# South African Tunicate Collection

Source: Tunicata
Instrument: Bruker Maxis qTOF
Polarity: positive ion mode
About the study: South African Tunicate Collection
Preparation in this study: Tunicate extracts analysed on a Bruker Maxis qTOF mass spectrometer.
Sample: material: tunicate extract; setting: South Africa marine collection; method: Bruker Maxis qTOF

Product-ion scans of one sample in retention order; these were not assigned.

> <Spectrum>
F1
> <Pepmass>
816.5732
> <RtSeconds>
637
184.073 ... 100
816.567 ... 53
168.078 ... 20
812.548 ... 12
185.078 ... 10
812.620 ... 10
656.625 ... 9
657.615 ... 8
638.601 ... 8
155.009 ... 7
760.565 ... 7
225.169 ... 7
403.277 ... 7
814.530 ... 7
255.187 ... 7
146.111 ... 6
632.548 ... 6
515.386 ... 6
813.556 ... 6
794.650 ... 6
276.229 ... 5
630.463 ... 5

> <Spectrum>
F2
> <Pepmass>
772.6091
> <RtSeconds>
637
184.073 ... 100
590.511 ... 55
752.571 ... 38
772.614 ... 36
591.518 ... 20
591.577 ... 16
754.583 ... 16
770.520 ... 15
502.289 ... 14
308.260 ... 12
290.251 ... 12
121.098 ... 12
361.274 ... 11
753.570 ... 11
573.489 ... 10
337.091 ... 10
181.159 ... 10
769.595 ... 10
589.575 ... 9
94.068 ... 8
320.173 ... 8
759.589 ... 8

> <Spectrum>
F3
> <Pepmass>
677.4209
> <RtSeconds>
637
338.341 ... 100
677.422 ... 74
339.347 ... 23
239.090 ... 17
279.083 ... 16
675.473 ... 10
618.400 ... 10
177.166 ... 10
184.073 ... 9
251.096 ... 9
321.313 ... 8
337.107 ... 8
233.083 ... 7
505.273 ... 7
261.072 ... 7
262.080 ... 7
341.355 ... 7
189.095 ... 7
674.540 ... 7
535.468 ... 6
175.081 ... 6
209.109 ... 6

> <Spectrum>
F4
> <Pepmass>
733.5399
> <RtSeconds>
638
733.545 ... 100
184.072 ... 48
261.154 ... 8
729.580 ... 6
235.063 ... 6
731.514 ... 5
350.298 ... 5
164.928 ... 5
591.540 ... 4
729.530 ... 4
289.928 ... 4
617.489 ... 4
462.305 ... 4
131.092 ... 4
191.073 ... 4
692.527 ... 4
731.567 ... 4
452.282 ... 4
161.059 ... 3
378.274 ... 3
383.206 ... 3
604.505 ... 3

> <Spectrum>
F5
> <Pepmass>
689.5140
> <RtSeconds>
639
689.517 ... 100
184.075 ... 12
686.568 ... 5
338.118 ... 4
115.082 ... 4
686.511 ... 4
353.259 ... 4
379.332 ... 3
686.449 ... 3
204.141 ... 3
301.138 ... 3
506.260 ... 3
168.076 ... 3
270.122 ... 3
185.075 ... 3
367.176 ... 3
325.275 ... 3
337.096 ... 3
581.092 ... 3
632.453 ... 3
97.061 ... 2
589.512 ... 2

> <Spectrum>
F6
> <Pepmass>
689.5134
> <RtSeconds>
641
689.513 ... 100
184.074 ... 45
687.465 ... 12
397.344 ... 9
687.504 ... 7
686.447 ... 7
338.344 ... 6
123.120 ... 6
350.141 ... 6
306.236 ... 6
352.042 ... 6
380.315 ... 6
685.434 ... 6
297.079 ... 6
349.318 ... 6
325.273 ... 5
133.101 ... 5
311.260 ... 5
116.074 ... 5
360.327 ... 5
228.083 ... 5
660.477 ... 4

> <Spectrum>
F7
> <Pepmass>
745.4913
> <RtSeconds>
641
184.074 ... 100
745.497 ... 32
743.569 ... 32
685.478 ... 12
686.471 ... 11
413.263 ... 10
185.075 ... 9
125.001 ... 7
626.457 ... 7
168.079 ... 7
551.370 ... 7
379.221 ... 6
742.499 ... 6
401.250 ... 5
664.493 ... 5
163.152 ... 5
491.345 ... 5
573.362 ... 5
625.449 ... 5
250.170 ... 5
419.166 ... 5
249.190 ... 5

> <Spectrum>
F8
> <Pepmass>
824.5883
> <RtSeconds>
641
184.072 ... 100
824.586 ... 38
822.596 ... 18
630.544 ... 17
810.607 ... 16
125.001 ... 14
806.616 ... 13
821.615 ... 13
821.574 ... 11
822.660 ... 11
179.139 ... 10
821.661 ... 10
648.554 ... 9
660.492 ... 9
631.547 ... 9
193.158 ... 9
666.568 ... 8
393.259 ... 8
186.075 ... 8
289.214 ... 8
231.204 ... 8
808.682 ... 8

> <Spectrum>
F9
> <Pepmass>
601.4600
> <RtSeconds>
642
601.464 ... 100
184.081 ... 10
599.414 ... 8
581.477 ... 7
599.471 ... 6
137.100 ... 6
263.075 ... 6
598.316 ... 6
598.538 ... 6
214.163 ... 6
550.956 ... 6
322.171 ... 5
319.192 ... 5
265.154 ... 4
599.357 ... 4
189.119 ... 4

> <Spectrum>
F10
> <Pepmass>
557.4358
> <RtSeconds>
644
557.437 ... 100
554.553 ... 11
555.553 ... 11
555.345 ... 7
399.316 ... 7
283.267 ... 6
539.434 ... 6
283.110 ... 5
554.359 ... 5
555.388 ... 4
311.294 ... 4
184.071 ... 4

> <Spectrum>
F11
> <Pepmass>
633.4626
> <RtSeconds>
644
633.466 ... 100
184.077 ... 13
631.448 ... 10
631.571 ... 9
521.319 ... 8
353.222 ... 8
523.331 ... 8
280.154 ... 7
381.301 ... 5
465.352 ... 5

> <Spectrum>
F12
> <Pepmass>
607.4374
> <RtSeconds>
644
322.166 ... 100
607.440 ... 63
276.160 ... 60
434.287 ... 46
546.417 ... 37
304.154 ... 33
323.171 ... 33
605.426 ... 26
435.295 ... 23
161.129 ... 18
217.119 ... 15
230.153 ... 14
263.156 ... 14
502.910 ... 13
605.906 ... 13
277.164 ... 12
310.209 ... 12
126.052 ... 12
433.323 ... 12
149.096 ... 12
181.157 ... 12
333.171 ... 12

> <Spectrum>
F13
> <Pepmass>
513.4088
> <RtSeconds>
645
513.413 ... 100
251.137 ... 3
510.830 ... 3
510.287 ... 3
511.301 ... 2

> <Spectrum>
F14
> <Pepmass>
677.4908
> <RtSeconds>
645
677.494 ... 100
674.458 ... 20
239.092 ... 20
193.085 ... 17
675.460 ... 15
184.075 ... 10
251.091 ... 10
237.068 ... 10
233.088 ... 9
191.070 ... 9
568.322 ... 9
617.406 ... 9
335.221 ... 8
619.430 ... 8
215.063 ... 8
421.252 ... 8
217.111 ... 7
110.108 ... 7
618.399 ... 7
422.256 ... 7
199.131 ... 7
629.426 ... 7

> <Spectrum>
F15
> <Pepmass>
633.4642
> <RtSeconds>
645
633.469 ... 100
631.406 ... 8
630.503 ... 7
184.069 ... 6
607.894 ... 5
380.379 ... 5
155.068 ... 5
142.941 ... 5
616.224 ... 5
631.455 ... 5
630.426 ... 4
631.511 ... 4
577.375 ... 4
614.485 ... 3
337.100 ... 3
521.298 ... 3
577.447 ... 3

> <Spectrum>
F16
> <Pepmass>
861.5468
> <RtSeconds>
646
415.177 ... 100
527.299 ... 92
471.238 ... 72
693.362 ... 63
749.424 ... 56
731.411 ... 31
528.304 ... 29
861.554 ... 28
694.364 ... 25
163.113 ... 24
472.241 ... 24
750.429 ... 22
637.300 ... 21
416.179 ... 18
675.348 ... 18
184.074 ... 18
732.419 ... 15
619.290 ... 13
563.226 ... 13
583.366 ... 13
858.544 ... 12
149.061 ... 11

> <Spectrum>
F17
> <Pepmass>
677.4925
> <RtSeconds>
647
677.497 ... 100
675.468 ... 20
674.456 ... 18
335.221 ... 11
211.105 ... 6
421.262 ... 6
294.140 ... 5
391.278 ... 5
221.085 ... 5
184.071 ... 4
362.243 ... 4
165.114 ... 4
186.102 ... 4
237.081 ... 4
536.499 ... 4
185.083 ... 4
239.092 ... 3
477.313 ... 3
199.096 ... 3
422.257 ... 3
115.087 ... 3
675.934 ... 3

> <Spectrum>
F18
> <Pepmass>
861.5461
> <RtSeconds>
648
471.238 ... 100
527.300 ... 83
415.176 ... 69
749.426 ... 60
693.365 ... 44
637.301 ... 41
694.367 ... 33
528.301 ... 31
731.413 ... 27
472.241 ... 24
750.427 ... 23
416.180 ... 18
563.228 ... 17
163.112 ... 15
149.059 ... 14
732.419 ... 13
675.353 ... 12
861.548 ... 12
581.238 ... 11
619.291 ... 10
583.358 ... 10
184.073 ... 10

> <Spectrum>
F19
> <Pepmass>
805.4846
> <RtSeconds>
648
184.073 ... 100
527.302 ... 58
415.175 ... 55
471.240 ... 49
528.309 ... 41
693.365 ... 33
637.306 ... 30
581.245 ... 28
472.242 ... 24
619.283 ... 22
163.112 ... 22
731.409 ... 21
267.127 ... 21
749.429 ... 20
582.248 ... 20
416.173 ... 19
365.193 ... 15
323.193 ... 14
638.304 ... 14
185.079 ... 13
803.549 ... 13
745.484 ... 12

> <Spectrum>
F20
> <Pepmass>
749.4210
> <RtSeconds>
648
184.074 ... 100
415.174 ... 16
471.236 ... 13
185.075 ... 12
359.262 ... 11
267.123 ... 10
581.240 ... 10
328.256 ... 10
149.062 ... 10
527.302 ... 9
745.598 ... 9
528.295 ... 9
334.168 ... 9
163.113 ... 9
625.481 ... 8
361.274 ... 8
472.240 ... 8
125.001 ... 7
529.304 ... 7
261.131 ... 7
157.048 ... 7
165.094 ... 7

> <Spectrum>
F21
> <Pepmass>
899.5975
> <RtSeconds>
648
219.175 ... 100
899.603 ... 50
220.179 ... 8
184.075 ... 6
203.142 ... 5
593.416 ... 5
261.179 ... 3
896.595 ... 3
140.182 ... 2
768.683 ... 2
287.167 ... 2
681.453 ... 2
896.562 ... 2
628.532 ... 2
897.566 ... 2

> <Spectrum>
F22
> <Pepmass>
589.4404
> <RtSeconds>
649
589.445 ... 100
213.075 ... 8
479.260 ... 8
419.263 ... 5
367.135 ... 5
307.114 ... 5
211.057 ... 5
587.543 ... 4
193.054 ... 4
195.068 ... 4
249.115 ... 4
418.243 ... 3
587.428 ... 3
419.224 ... 3
369.334 ... 3
495.343 ... 3
533.385 ... 3
177.116 ... 3
186.170 ... 3
481.279 ... 3
137.059 ... 3
177.055 ... 3

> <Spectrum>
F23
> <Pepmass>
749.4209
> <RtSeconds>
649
184.074 ... 100
359.266 ... 13
288.159 ... 11
168.079 ... 10
745.622 ... 10
125.001 ... 10
597.349 ... 9
471.238 ... 9
613.492 ... 9
747.527 ... 9
408.234 ... 9
712.370 ... 9
108.082 ... 8
747.592 ... 8
570.487 ... 8
563.534 ... 8
607.518 ... 8
163.110 ... 7
746.498 ... 7
316.153 ... 7
747.655 ... 7
127.151 ... 7

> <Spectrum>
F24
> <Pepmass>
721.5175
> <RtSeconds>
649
721.522 ... 100
184.074 ... 17
719.464 ... 10
359.258 ... 10
607.341 ... 6
325.299 ... 5
636.406 ... 4
685.431 ... 4
364.268 ... 4
718.560 ... 4
664.448 ... 4
686.465 ... 4
718.484 ... 4
708.545 ... 3
689.388 ... 3
230.117 ... 3
717.560 ... 3
582.497 ... 3
376.221 ... 3
109.109 ... 3
360.260 ... 3
477.199 ... 3

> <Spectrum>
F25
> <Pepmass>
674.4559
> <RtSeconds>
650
674.459 ... 100
672.538 ... 80
335.220 ... 25
529.382 ... 25
655.514 ... 23
530.388 ... 21
294.136 ... 20
186.090 ... 18
421.256 ... 17
293.170 ... 16
184.070 ... 14
137.138 ... 14
417.332 ... 14
505.472 ... 13
672.461 ... 13
248.208 ... 13
192.064 ... 13
147.084 ... 13
248.127 ... 12
269.099 ... 11
232.127 ... 11
659.432 ... 11

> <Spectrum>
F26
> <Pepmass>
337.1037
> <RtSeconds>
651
337.106 ... 100
293.169 ... 7
321.312 ... 6
305.141 ... 6
335.235 ... 5
320.298 ... 4
335.184 ... 4
256.262 ... 4
268.264 ... 4
304.309 ... 4

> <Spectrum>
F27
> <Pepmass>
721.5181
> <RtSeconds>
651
721.522 ... 100
719.471 ... 19
184.073 ... 15
359.257 ... 9
364.258 ... 8
685.430 ... 5
360.261 ... 5
185.076 ... 4
607.344 ... 4
581.498 ... 4
333.171 ... 4
718.479 ... 4
719.578 ... 4
546.488 ... 4
663.465 ... 4
482.266 ... 4
608.345 ... 3
589.327 ... 3
582.493 ... 3
152.107 ... 3
278.256 ... 3
240.968 ... 3

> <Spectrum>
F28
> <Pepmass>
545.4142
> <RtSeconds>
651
545.418 ... 100
419.279 ... 6
333.169 ... 5
293.136 ... 4
465.796 ... 4
381.291 ... 4
420.280 ... 4
543.553 ... 4
53.964 ... 3
142.060 ... 3
529.365 ... 2
501.304 ... 2
543.372 ... 2

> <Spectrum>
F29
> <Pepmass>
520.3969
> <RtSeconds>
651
520.401 ... 100
250.142 ... 24
191.110 ... 21
209.120 ... 16
278.141 ... 15
518.389 ... 14
142.940 ... 14
296.151 ... 12
149.096 ... 12
271.153 ... 12
192.112 ... 10
518.348 ... 10
190.124 ... 10
232.136 ... 10
279.138 ... 9
251.147 ... 9
518.247 ... 9
181.119 ... 9
255.156 ... 8
432.438 ... 8
500.825 ... 8
133.108 ... 7

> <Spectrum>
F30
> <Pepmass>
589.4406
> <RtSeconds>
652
589.445 ... 100
211.061 ... 6
335.218 ... 6
463.303 ... 5
479.263 ... 5
193.051 ... 5
419.234 ... 4
186.089 ... 4
480.267 ... 3
156.079 ... 3
337.160 ... 3
587.423 ... 3
531.365 ... 3
481.274 ... 2
587.548 ... 2
127.038 ... 2
207.141 ... 2
310.306 ... 2
111.045 ... 2
307.118 ... 2
215.091 ... 2
142.062 ... 2

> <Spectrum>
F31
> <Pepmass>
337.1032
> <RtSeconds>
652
337.105 ... 100
153.166 ... 7
111.116 ... 7
139.118 ... 6
335.149 ... 5
321.313 ... 5
224.128 ... 5
335.125 ... 5
335.181 ... 5
335.252 ... 4

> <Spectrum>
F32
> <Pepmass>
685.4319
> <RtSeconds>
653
685.434 ... 100
251.091 ... 56
628.457 ... 41
269.103 ... 38
325.164 ... 35
308.151 ... 35
516.329 ... 31
233.082 ... 21
223.098 ... 21
290.136 ... 19
262.145 ... 17
626.439 ... 17
437.289 ... 17
629.458 ... 16
609.444 ... 16
572.383 ... 16
517.319 ... 15
497.310 ... 15
280.156 ... 15
244.132 ... 15
205.093 ... 13
234.151 ... 13

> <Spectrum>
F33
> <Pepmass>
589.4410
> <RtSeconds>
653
589.444 ... 100
463.307 ... 6
156.076 ... 4
211.064 ... 4
337.166 ... 4
531.366 ... 3
479.265 ... 2
111.044 ... 2
480.269 ... 2
171.064 ... 2
186.087 ... 2
310.313 ... 2
215.090 ... 2
165.053 ... 2
199.098 ... 2
294.130 ... 2
419.239 ... 2
309.332 ... 2
193.053 ... 2
137.059 ... 2
563.440 ... 2
587.404 ... 2

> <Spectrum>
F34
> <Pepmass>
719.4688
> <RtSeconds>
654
719.472 ... 100
359.254 ... 51
184.073 ... 43
364.258 ... 26
663.463 ... 23
105.072 ... 22
717.562 ... 22
716.493 ... 20
184.102 ... 20
377.233 ... 18
716.553 ... 16
717.473 ... 15
302.135 ... 15
607.334 ... 15
201.170 ... 14
581.494 ... 14
549.343 ... 14
546.271 ... 14
243.168 ... 13
505.290 ... 13
704.240 ... 13
131.092 ... 13

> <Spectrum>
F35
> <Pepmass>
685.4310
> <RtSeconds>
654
516.328 ... 100
628.454 ... 95
308.148 ... 87
685.440 ... 76
262.146 ... 49
517.332 ... 42
205.087 ... 39
629.462 ... 39
325.163 ... 37
251.094 ... 36
244.134 ... 33
290.140 ... 33
269.106 ... 33
576.348 ... 32
309.149 ... 32
248.129 ... 30
574.333 ... 28
233.084 ... 28
216.138 ... 27
234.149 ... 25
288.127 ... 25
606.492 ... 25

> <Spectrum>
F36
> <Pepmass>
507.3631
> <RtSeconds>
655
507.371 ... 100
505.348 ... 36
505.297 ... 9
501.820 ... 9
410.209 ... 7
167.068 ... 5
492.434 ... 5
393.238 ... 5
504.806 ... 5
491.442 ... 5
485.818 ... 5
483.808 ... 4

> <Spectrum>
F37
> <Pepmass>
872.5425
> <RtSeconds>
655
872.553 ... 100
184.073 ... 38
372.182 ... 21
870.587 ... 21
812.528 ... 16
869.602 ... 15
390.193 ... 14
869.560 ... 13
142.934 ... 10
868.607 ... 10
870.628 ... 10
373.193 ... 9
814.578 ... 9
326.178 ... 9
446.244 ... 9
103.072 ... 9
752.513 ... 9
640.412 ... 8
813.554 ... 8
408.205 ... 8
298.178 ... 8
701.441 ... 8

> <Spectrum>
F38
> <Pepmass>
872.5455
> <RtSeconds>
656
872.547 ... 100
326.177 ... 34
344.183 ... 27
184.073 ... 26
372.176 ... 19
605.406 ... 17
373.179 ... 17
812.529 ... 15
390.192 ... 14
280.169 ... 14
868.647 ... 13
752.496 ... 12
408.200 ... 12
299.170 ... 12
580.389 ... 11
813.541 ... 11
700.403 ... 11
870.576 ... 10
452.356 ... 9
321.227 ... 9
506.278 ... 9
606.403 ... 9

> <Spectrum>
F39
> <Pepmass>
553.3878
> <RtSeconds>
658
553.388 ... 100
551.364 ... 15
551.494 ... 10
550.630 ... 9
551.631 ... 9
311.299 ... 9
270.291 ... 6
142.935 ... 6
369.207 ... 5

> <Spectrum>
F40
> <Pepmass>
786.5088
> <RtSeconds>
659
786.511 ... 100
346.165 ... 23
726.485 ... 17
727.499 ... 13
300.161 ... 13
318.171 ... 11
184.072 ... 11
328.149 ... 9
347.170 ... 9
420.239 ... 9
614.368 ... 7
364.176 ... 6
728.517 ... 6
502.245 ... 5
254.155 ... 5
666.472 ... 4
783.561 ... 4
282.147 ... 4
256.170 ... 4
442.219 ... 4
674.387 ... 4
272.162 ... 4

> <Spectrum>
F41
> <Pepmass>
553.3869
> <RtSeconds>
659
553.388 ... 100
550.622 ... 11
551.363 ... 9
383.328 ... 5
340.370 ... 5
268.936 ... 5
343.327 ... 5
166.127 ... 5
125.096 ... 4
551.541 ... 4
551.632 ... 3
283.253 ... 3

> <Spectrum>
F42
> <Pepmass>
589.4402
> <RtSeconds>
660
589.443 ... 100
587.411 ... 17
463.296 ... 16
250.176 ... 14
301.141 ... 10
415.254 ... 9
186.083 ... 8
310.310 ... 8
156.080 ... 8
587.588 ... 8
215.084 ... 7
315.263 ... 7
587.553 ... 7
350.129 ... 6
449.402 ... 5
194.164 ... 5

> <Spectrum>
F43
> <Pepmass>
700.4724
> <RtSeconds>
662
700.477 ... 100
320.151 ... 18
528.331 ... 15
302.142 ... 13
640.452 ... 12
256.133 ... 9
274.144 ... 8
641.458 ... 8
529.324 ... 7
416.202 ... 6
588.351 ... 6
292.158 ... 5
228.137 ... 5
321.155 ... 5
246.149 ... 4
317.172 ... 3
417.210 ... 3
476.231 ... 2
275.148 ... 2
472.271 ... 2
165.055 ... 2
589.359 ... 2

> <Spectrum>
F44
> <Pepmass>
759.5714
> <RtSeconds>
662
759.572 ... 100
184.074 ... 51
647.441 ... 24
648.447 ... 11
333.167 ... 9
536.319 ... 9
500.389 ... 9
339.281 ... 8
168.082 ... 8
757.580 ... 7
756.579 ... 7
185.074 ... 7
578.529 ... 7
420.241 ... 6
535.326 ... 6
421.233 ... 6
390.276 ... 6
490.315 ... 6
577.504 ... 6
254.137 ... 5
79.031 ... 5
99.045 ... 5

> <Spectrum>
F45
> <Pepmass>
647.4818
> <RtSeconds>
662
647.486 ... 100
645.490 ... 21
645.437 ... 10
281.884 ... 9
337.100 ... 9
333.157 ... 9
221.120 ... 8
341.102 ... 7
297.098 ... 7
171.088 ... 6
292.309 ... 6
645.541 ... 5

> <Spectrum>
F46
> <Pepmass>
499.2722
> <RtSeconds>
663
499.274 ... 100
181.050 ... 43
255.122 ... 32
199.061 ... 15
153.055 ... 11
109.065 ... 9
497.357 ... 8
182.053 ... 6
180.141 ... 6
149.134 ... 6
200.065 ... 6
495.569 ... 6
125.065 ... 5
495.263 ... 5
110.070 ... 5
256.129 ... 4

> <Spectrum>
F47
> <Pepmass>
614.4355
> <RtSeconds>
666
614.438 ... 100
502.314 ... 14
503.317 ... 11
390.190 ... 8
612.411 ... 4
612.566 ... 4
310.308 ... 4
241.070 ... 4
317.120 ... 4
482.853 ... 4
239.090 ... 3
221.077 ... 3
391.195 ... 3
227.204 ... 3
612.327 ... 3
373.179 ... 2

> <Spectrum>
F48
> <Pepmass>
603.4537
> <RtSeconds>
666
603.458 ... 100
601.447 ... 15
600.432 ... 11
177.087 ... 11
519.376 ... 11
378.193 ... 10
193.114 ... 10
299.159 ... 7
224.130 ... 6
477.324 ... 6
521.377 ... 6
134.094 ... 6
243.091 ... 6
207.067 ... 5
601.395 ... 5
199.093 ... 5
524.291 ... 5
600.559 ... 5
186.086 ... 5

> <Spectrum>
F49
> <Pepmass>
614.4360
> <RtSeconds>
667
614.442 ... 100
502.317 ... 33
390.190 ... 14
503.320 ... 12
372.179 ... 4
391.193 ... 3
504.325 ... 2
334.123 ... 2
429.255 ... 2
446.257 ... 2
612.445 ... 2
316.117 ... 2
611.463 ... 1
558.379 ... 1
505.322 ... 1
559.386 ... 1
571.386 ... 1
373.190 ... 1
612.558 ... 1
193.171 ... 1
605.954 ... 1
392.188 ... 1

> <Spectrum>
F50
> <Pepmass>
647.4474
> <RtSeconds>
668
647.452 ... 100
535.327 ... 13
423.202 ... 6
311.073 ... 3
171.100 ... 3
644.448 ... 3
645.473 ... 3
293.063 ... 3
537.331 ... 3
333.175 ... 2
645.435 ... 2
640.383 ... 2
424.198 ... 2
405.191 ... 2
337.107 ... 2
507.340 ... 2
562.389 ... 2
299.271 ... 2
253.078 ... 2
536.330 ... 2
280.294 ... 2
517.321 ... 2

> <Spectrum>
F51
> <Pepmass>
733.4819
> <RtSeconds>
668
733.488 ... 100
673.466 ... 31
561.344 ... 29
184.071 ... 27
383.207 ... 21
621.354 ... 16
449.220 ... 14
730.542 ... 14
731.519 ... 14
253.073 ... 13
622.370 ... 13
562.345 ... 11
272.085 ... 10
163.078 ... 10
674.464 ... 9
474.372 ... 8
450.221 ... 8
539.461 ... 7
404.454 ... 7
603.358 ... 7
436.386 ... 7
441.306 ... 7

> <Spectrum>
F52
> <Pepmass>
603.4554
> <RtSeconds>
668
603.464 ... 100
601.463 ... 14
491.317 ... 8
463.397 ... 8
455.337 ... 7
383.330 ... 6
166.128 ... 6
477.309 ... 6
600.415 ... 5
291.198 ... 5
156.076 ... 5
225.083 ... 4
490.300 ... 4

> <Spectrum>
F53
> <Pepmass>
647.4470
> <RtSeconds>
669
647.451 ... 100
535.326 ... 19
536.328 ... 13
423.201 ... 9
405.189 ... 7
645.494 ... 5
517.314 ... 3
311.072 ... 3
518.336 ... 3
337.113 ... 3
645.419 ... 2
644.478 ... 2
293.071 ... 2
407.194 ... 2
424.205 ... 2
346.283 ... 2
187.927 ... 2
645.569 ... 2
171.060 ... 2
406.195 ... 2
579.668 ... 2
185.891 ... 2

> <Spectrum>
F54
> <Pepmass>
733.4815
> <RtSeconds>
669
733.489 ... 100
561.338 ... 32
184.074 ... 28
673.466 ... 20
449.210 ... 13
142.939 ... 12
561.394 ... 10
731.534 ... 10
279.080 ... 10
669.427 ... 10
207.104 ... 10
674.468 ... 8
179.070 ... 7
181.054 ... 7
235.157 ... 7
562.351 ... 7
253.073 ... 7
621.349 ... 7
711.560 ... 7
155.117 ... 7
181.088 ... 7
730.524 ... 7

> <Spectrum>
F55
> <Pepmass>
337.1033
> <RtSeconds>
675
337.105 ... 100
335.330 ... 65
223.210 ... 9
321.290 ... 7
293.176 ... 6
224.198 ... 6
307.253 ... 6
202.131 ... 5
289.911 ... 5
226.222 ... 4
237.218 ... 4
335.220 ... 4
134.090 ... 4
256.262 ... 4
335.173 ... 4
152.135 ... 3

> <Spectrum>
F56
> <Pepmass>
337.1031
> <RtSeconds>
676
337.106 ... 100
335.333 ... 56
335.184 ... 13
256.261 ... 11
93.068 ... 10
293.180 ... 8
111.076 ... 8
245.135 ... 6
109.099 ... 6
209.202 ... 6
268.264 ... 6
335.159 ... 5
321.318 ... 5
335.284 ... 5

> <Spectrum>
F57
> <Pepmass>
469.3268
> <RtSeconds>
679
469.329 ... 100
390.251 ... 8
137.136 ... 7
158.095 ... 6
467.354 ... 6
467.229 ... 4

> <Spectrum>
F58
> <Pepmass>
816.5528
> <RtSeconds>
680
816.558 ... 100
814.552 ... 48
323.114 ... 40
759.507 ... 36
760.499 ... 32
259.098 ... 28
813.560 ... 26
756.527 ... 24
704.423 ... 23
184.073 ... 20
231.102 ... 20
587.357 ... 18
305.099 ... 17
632.559 ... 16
703.436 ... 16
812.649 ... 16
647.375 ... 15
504.333 ... 14
379.174 ... 14
272.241 ... 14
705.430 ... 14
451.468 ... 14

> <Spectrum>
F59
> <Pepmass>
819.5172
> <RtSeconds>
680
819.524 ... 100
323.115 ... 39
305.103 ... 33
816.558 ... 30
184.077 ... 21
817.559 ... 18
759.498 ... 16
283.120 ... 14
259.097 ... 13
288.098 ... 13
757.539 ... 10
277.107 ... 10
760.498 ... 10
324.113 ... 9
647.376 ... 8
266.110 ... 8
379.171 ... 8
333.166 ... 8
707.397 ... 7
265.110 ... 7
363.175 ... 7
445.259 ... 7

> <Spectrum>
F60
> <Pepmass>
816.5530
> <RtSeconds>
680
816.558 ... 100
814.557 ... 77
323.115 ... 48
756.534 ... 32
305.104 ... 31
259.096 ... 26
184.074 ... 25
759.504 ... 21
704.441 ... 21
813.562 ... 19
277.114 ... 18
709.422 ... 17
753.534 ... 17
702.405 ... 16
379.178 ... 15
293.168 ... 14
814.658 ... 14
757.547 ... 13
287.090 ... 13
707.405 ... 13
758.525 ... 12
223.075 ... 11

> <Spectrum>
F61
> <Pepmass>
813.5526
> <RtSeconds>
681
813.550 ... 100
756.529 ... 82
362.158 ... 76
184.077 ... 71
323.109 ... 69
361.152 ... 50
305.104 ... 49
363.165 ... 41
754.532 ... 41
753.524 ... 39
704.450 ... 37
360.152 ... 35
207.130 ... 34
541.359 ... 33
701.477 ... 33
379.180 ... 32
811.521 ... 31
178.100 ... 31
259.168 ... 31
169.053 ... 30
175.145 ... 30
261.231 ... 30

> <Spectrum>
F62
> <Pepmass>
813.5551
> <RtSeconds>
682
813.554 ... 100
379.177 ... 62
362.158 ... 58
756.538 ... 48
293.166 ... 40
811.583 ... 33
184.073 ... 32
344.140 ... 28
305.105 ... 27
731.559 ... 25
277.117 ... 24
233.150 ... 23
644.411 ... 23
701.440 ... 22
753.524 ... 22
207.066 ... 22
323.110 ... 22
305.156 ... 20
611.501 ... 20
757.557 ... 20
727.533 ... 19
243.100 ... 19

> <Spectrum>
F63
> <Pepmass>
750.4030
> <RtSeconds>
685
709.380 ... 100
711.380 ... 61
710.384 ... 49
712.382 ... 23
695.344 ... 6
694.355 ... 4
713.388 ... 4
693.345 ... 4
184.073 ... 3
